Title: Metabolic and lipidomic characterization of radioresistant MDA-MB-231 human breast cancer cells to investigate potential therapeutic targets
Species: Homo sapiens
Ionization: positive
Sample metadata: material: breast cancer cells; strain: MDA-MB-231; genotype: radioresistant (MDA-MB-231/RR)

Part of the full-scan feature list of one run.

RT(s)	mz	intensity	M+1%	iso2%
96	789.2	4.5e4	-	-
97	760.6	1.1e5	-	-
97	594.9	4.1e4	-	-
97	802.6	8.7e4	-	-
97	803.7	7.2e4	-	-
97	1012.4	8.4e4	-	-
97	819.1	6.4e4	70	-
97	1011.6	1.2e5	-	-
97	787.9	7.1e4	-	-
97	819.0	6.1e4	74	-
97	782.5	3.7e4	65	-
98	1011.4	1.2e5	-	-
98	506.6	1.1e5	30	-
98	802.9	1.1e5	-	-
98	761.5	6.3e4	-	-
98	732.6	5.7e4	-	-
98	786.6	9.7e4	-	-
98	1010.8	8.3e4	-	-
98	804.8	3.7e4	43	-
98	608.8	3.8e4	-	-
98	585.1	6.0e4	-	-
98	595.0	4.0e4	-	-
98	818.4	4.7e4	-	-
98	507.6	4.7e4	-	-
98	820.1	4.2e4	-	-
99	801.9	6.1e4	-	-
99	788.3	5.4e4	-	-
99	584.7	3.8e4	-	-
99	804.1	6.4e4	-	-
99	800.4	5.3e4	-	-
99	803.1	8.7e4	56	-
99	732.5	6.4e4	47	-
99	819.6	4.0e4	81	-
99	804.0	7.2e4	-	-
99	788.2	7.2e4	-	-
99	788.5	5.9e4	-	-
99	761.4	5.9e4	57	-
99	1009.2	3.7e4	-	-
100	594.9	4.5e4	-	-
100	802.2	6.6e4	-	-
100	1011.1	9.5e4	-	-
100	787.5	7.8e4	-	-
100	507.8	5.0e4	49	-
101	1010.3	4.3e4	-	-
101	832.8	4.0e4	-	-
101	609.9	3.6e4	-	-
101	787.2	9.7e4	-	-
101	720.4	4.5e4	-	-
101	803.0	9.4e4	-	-
101	800.4	6.0e4	-	-
101	585.1	5.8e4	-	-
101	782.5	4.2e4	-	-
102	786.2	6.2e4	-	-
102	610.8	4.5e4	-	-
102	594.7	4.3e4	-	-
102	801.1	7.4e4	-	-
102	578.6	3.6e4	-	-
102	804.5	4.0e4	-	-
102	817.0	3.8e4	-	-
102	1011.2	1.2e5	86	-
102	804.1	5.1e4	-	-
102	788.2	6.0e4	-	-
102	1013.5	4.1e4	-	-
102	802.5	9.2e4	-	-
102	786.4	7.4e4	-	-
103	758.8	4.0e4	-	-
103	760.5	1.0e5	56	-
103	585.6	4.3e4	-	-
103	803.9	5.7e4	-	-
103	507.6	4.9e4	49	-
103	1013.3	4.9e4	-	-
103	608.9	3.9e4	-	-
103	786.2	6.3e4	-	-
103	1010.6	6.2e4	-	-
103	788.7	5.4e4	-	-
104	1012.8	4.3e4	-	-
104	532.2	3.9e4	49	-
104	787.1	8.8e4	-	-
104	594.9	3.8e4	-	-
104	801.2	7.2e4	-	-
104	720.4	3.8e4	-	-
104	761.5	5.7e4	-	-
104	610.9	3.7e4	-	-
105	819.1	5.7e4	-	-
105	507.6	4.1e4	-	-
105	802.1	6.2e4	-	-
105	819.4	5.7e4	-	-
105	759.9	5.2e4	-	-
105	507.6	4.8e4	-	-
106	585.1	6.7e4	34	-
106	788.6	5.4e4	-	-
106	578.9	3.8e4	-	-
106	786.8	9.4e4	-	-
106	732.5	6.6e4	-	-
106	802.9	9.0e4	-	-
106	585.4	4.8e4	-	-
106	758.5	4.3e4	-	-
106	1012.3	9.6e4	-	-
106	786.2	6.3e4	-	-
106	895.7	3.8e4	-	-
106	732.2	3.7e4	-	-
107	506.6	1.0e5	-	-
107	720.2	4.1e4	-	-
107	594.7	3.8e4	-	-
107	782.6	3.8e4	-	-
107	804.2	5.5e4	-	-
107	1011.5	1.1e5	-	-
107	788.8	4.6e4	-	-
107	758.6	4.3e4	64	-
107	586.1	3.7e4	37	-
108	803.3	8.3e4	-	-
108	800.3	5.0e4	-	-
108	787.8	6.5e4	-	-
108	1010.2	4.8e4	-	-
108	760.5	1.0e5	58	-
108	1013.0	4.1e4	-	-
108	1009.4	4.0e4	-	-
108	507.6	5.4e4	-	-
108	732.7	4.9e4	-	-
109	762.2	4.0e4	45	-
109	801.5	5.4e4	-	-
109	506.6	1.0e5	-	-
109	1011.2	1.1e5	-	-
109	1013.2	5.4e4	-	-
109	1011.6	9.5e4	-	-
109	787.1	9.4e4	-	-
109	787.8	5.8e4	-	-
109	610.9	3.7e4	-	-
110	761.1	4.2e4	-	-
110	1010.7	7.6e4	-	-
110	760.5	1.0e5	-	-
110	786.4	6.5e4	-	-
110	788.5	4.9e4	-	-
110	818.7	5.6e4	-	-
110	804.0	5.6e4	55	-
110	584.8	4.9e4	-	-
110	814.7	3.6e4	-	-
110	1012.3	9.4e4	-	-
110	788.7	4.6e4	-	-
111	595.0	4.5e4	-	-
111	819.0	6.4e4	-	-
111	585.2	6.2e4	45	-
111	761.5	5.7e4	-	-
111	1013.5	4.2e4	-	-
111	507.6	4.1e4	-	-
111	1010.9	7.8e4	-	-
111	819.0	4.9e4	-	-
111	803.0	9.2e4	-	-
111	801.1	7.3e4	-	-
111	787.9	6.8e4	-	-
112	786.3	6.3e4	-	-
112	761.2	4.0e4	-	-
112	1011.4	1.1e5	-	-
112	803.7	6.5e4	-	-
112	788.0	5.2e4	-	-
112	1009.5	4.0e4	-	-
112	732.5	5.2e4	66	-
113	506.6	9.9e4	-	-
113	1010.6	5.8e4	-	-
113	760.1	5.8e4	-	-
113	761.5	6.5e4	-	-
113	594.5	3.9e4	-	-
113	611.2	3.9e4	-	-
114	507.6	4.2e4	-	-
114	584.9	4.4e4	-	-
114	760.5	1.1e5	-	-
114	1011.4	1.2e5	-	-
114	801.7	5.7e4	-	-
114	762.0	3.9e4	-	-
115	786.8	8.1e4	-	-
115	819.9	4.1e4	-	-
115	732.5	5.2e4	-	-
115	758.6	4.3e4	-	-
115	789.0	4.2e4	-	-
115	802.7	6.1e4	-	-
115	761.5	5.4e4	-	-
115	800.7	4.8e4	-	-
116	802.9	8.4e4	59	-
116	1010.7	6.6e4	-	-
116	1012.3	8.5e4	-	-
116	818.1	4.0e4	-	-
116	803.6	5.9e4	-	-
116	804.2	4.9e4	-	-
117	787.9	5.5e4	-	-
117	820.1	4.0e4	-	-
117	1013.6	4.4e4	55	-
117	585.3	4.6e4	-	-
117	801.5	4.3e4	-	-
117	788.0	5.5e4	43	-
118	819.1	6.3e4	-	-
118	761.5	5.5e4	-	-
118	818.7	5.0e4	-	-
118	1011.3	1.1e5	-	-
119	1011.7	9.3e4	-	-
119	1013.6	4.2e4	-	-
119	1010.7	6.3e4	-	-
119	1013.3	5.4e4	-	-
119	819.1	4.9e4	-	-
119	788.9	4.1e4	-	-
119	585.2	6.2e4	-	-
